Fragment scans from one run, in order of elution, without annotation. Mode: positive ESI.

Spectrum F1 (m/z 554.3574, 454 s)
strong (>30%): 554.3544
weak (<5%): 131.0740 175.1382 233.1756 447.2627 507.3392 518.3506 518.8483 525.3542 525.8521

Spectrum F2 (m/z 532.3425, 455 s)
strong (>30%): 496.3315 532.3432
medium (5-30%): 131.0739 496.8301 497.3328
weak (<5%): 117.0935 288.1596 447.2925

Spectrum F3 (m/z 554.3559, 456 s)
strong (>30%): 554.3552
medium (5-30%): 525.3495
weak (<5%): 117.0967 131.0754 175.1346 331.1728 389.2142 505.3058 518.3480 525.8578

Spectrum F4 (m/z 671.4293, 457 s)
strong (>30%): 671.4287
medium (5-30%): 131.0742 279.2350 635.4185 635.9186
weak (<5%): 103.0791 117.0940 175.1374 261.2258 636.4209

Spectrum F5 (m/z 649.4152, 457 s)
strong (>30%): 649.4149
medium (5-30%): 131.0742 613.4050 613.9055
weak (<5%): 103.0796 175.1366 470.3640 614.4075 645.8853 646.3956

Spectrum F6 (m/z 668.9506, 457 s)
strong (>30%): 117.0961 131.0746 635.4200 635.9171 636.4205 667.3804
medium (5-30%): 345.1910 642.4243 665.4286 665.9116

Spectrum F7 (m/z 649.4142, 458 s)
strong (>30%): 649.4147
medium (5-30%): 117.0953 131.0739 335.2603 613.4051 613.9040 614.4105
weak (<5%): 175.1339 336.2616 470.3657

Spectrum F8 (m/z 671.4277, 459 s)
strong (>30%): 671.4281
medium (5-30%): 131.0744
weak (<5%): 117.0959 175.1360 279.2347 391.1948 635.4161 635.9196 636.4218 642.4235

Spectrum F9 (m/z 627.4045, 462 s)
strong (>30%): 627.4026
weak (<5%): 117.0947 157.1265 175.1377 335.1917 361.1852 591.3916 591.8929 598.4005 598.8990

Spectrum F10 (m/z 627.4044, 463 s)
strong (>30%): 627.4034
weak (<5%): 117.0941 157.1261 175.1367 233.1794 361.1859 389.2532 477.2663 591.3912 598.3967

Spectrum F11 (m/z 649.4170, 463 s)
strong (>30%): 649.4169
medium (5-30%): 335.2582
weak (<5%): 117.0950 175.1358 336.2611 347.1721 405.2138 613.4099 620.4172 620.9114

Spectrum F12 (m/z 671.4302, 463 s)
strong (>30%): 671.4299
weak (<5%): 117.0950 131.0742 175.1345 233.1774 331.2091 371.2411 391.1956 623.3654 642.4315

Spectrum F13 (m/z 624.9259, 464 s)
strong (>30%): 103.0435 117.0949 175.1353 233.1785 361.1845 419.2267 593.3493 598.4041 598.9009 622.0255

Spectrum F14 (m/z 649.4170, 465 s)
strong (>30%): 649.4167
medium (5-30%): 335.2580
weak (<5%): 117.0956 131.0753 175.1369 389.2547 405.2097 471.3824 620.4121 637.3769

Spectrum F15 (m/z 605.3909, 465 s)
strong (>30%): 605.3903
medium (5-30%): 165.0949
weak (<5%): 103.0444 117.0961 175.1366 375.2011 433.2427 569.3784 576.3861 576.8937

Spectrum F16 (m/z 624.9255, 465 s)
strong (>30%): 103.0431 117.0950 175.1368 361.1856 419.2281 593.3538 598.3990 598.9043 621.4063 622.0321

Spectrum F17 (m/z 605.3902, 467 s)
strong (>30%): 605.3907
medium (5-30%): 165.0944
weak (<5%): 103.0425 117.0950 175.1365 233.1801 375.2010 389.2570 549.3259 576.3842

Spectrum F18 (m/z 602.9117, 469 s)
strong (>30%): 103.0424 117.0956 175.1343 433.2511 447.2951 549.3179 569.8819 576.3865 599.3990 601.3596

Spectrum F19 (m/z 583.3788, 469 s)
strong (>30%): 583.3777
weak (<5%): 117.0944 131.0735 175.1365 313.2016 528.0140 554.3776 554.8767 555.3759 563.3398

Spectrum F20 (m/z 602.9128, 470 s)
strong (>30%): 117.0954 131.0728 233.1838 375.2060 433.2403 542.6873 543.0137 549.3250 576.8843 601.3702

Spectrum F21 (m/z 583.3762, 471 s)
strong (>30%): 583.3756
weak (<5%): 117.0952 175.1363 233.1781 331.1782 389.2175 554.3773 554.8704 555.3724 563.3391

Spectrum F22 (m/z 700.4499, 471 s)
strong (>30%): 700.4496
medium (5-30%): 117.0954
weak (<5%): 103.0431 115.0803 131.0741 175.1341 233.1771 565.3174 664.4412 664.9413

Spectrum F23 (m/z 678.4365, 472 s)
strong (>30%): 678.4360
medium (5-30%): 131.0743 175.1357
weak (<5%): 108.0901 117.0939 157.1258 233.1783 389.2549 642.4218 643.4278

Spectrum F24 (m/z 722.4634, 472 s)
strong (>30%): 722.4622
weak (<5%): 117.0937 131.0735 157.1066 175.1356 186.1273 233.1762 389.2497 493.2621 667.3829

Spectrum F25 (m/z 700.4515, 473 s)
strong (>30%): 700.4496
weak (<5%): 117.0947 131.0750 157.1056 175.1370 233.1789 389.2527 391.1947 623.3629 681.4001

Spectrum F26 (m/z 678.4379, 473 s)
strong (>30%): 678.4371
medium (5-30%): 117.0947
weak (<5%): 131.0729 157.1247 175.1351 371.2433 521.2925 637.3732 642.9266 649.4336

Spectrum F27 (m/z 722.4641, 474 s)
strong (>30%): 722.4628
medium (5-30%): 117.0958
weak (<5%): 157.1069 157.1270 175.1363 233.1800 377.1806 447.2949 551.3019 667.3860

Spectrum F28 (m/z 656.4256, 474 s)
strong (>30%): 656.4252
weak (<5%): 103.0435 117.0954 157.1263 175.1363 233.1797 361.1854 389.2535 627.4254 651.3937

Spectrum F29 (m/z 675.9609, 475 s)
strong (>30%): 115.0791 117.0944 157.1068 175.1364 233.1775 649.4368 649.9355 672.4546
medium (5-30%): 637.3832 642.4354

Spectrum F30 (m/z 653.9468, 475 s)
strong (>30%): 103.0420 117.0954 175.1365 233.1788 477.2702 627.4216 627.9237 650.4294 651.3946
medium (5-30%): 361.1882

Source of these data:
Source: Mus musculus
Mass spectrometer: impact
Sample: treatment: Trypanosoma cruzi infection (CL+Luc); material: feces; latitude and longitude as deposited: 32.84 N, 117.26 W; extract: 50% methanol; infection phase: post; method: LC-MS C18 positive ESI, maXis Impact; time: day 14 post-infection; health: Chagas disease (infected)
Keywords: Chagas, fecal, Trypanosoma cruzi
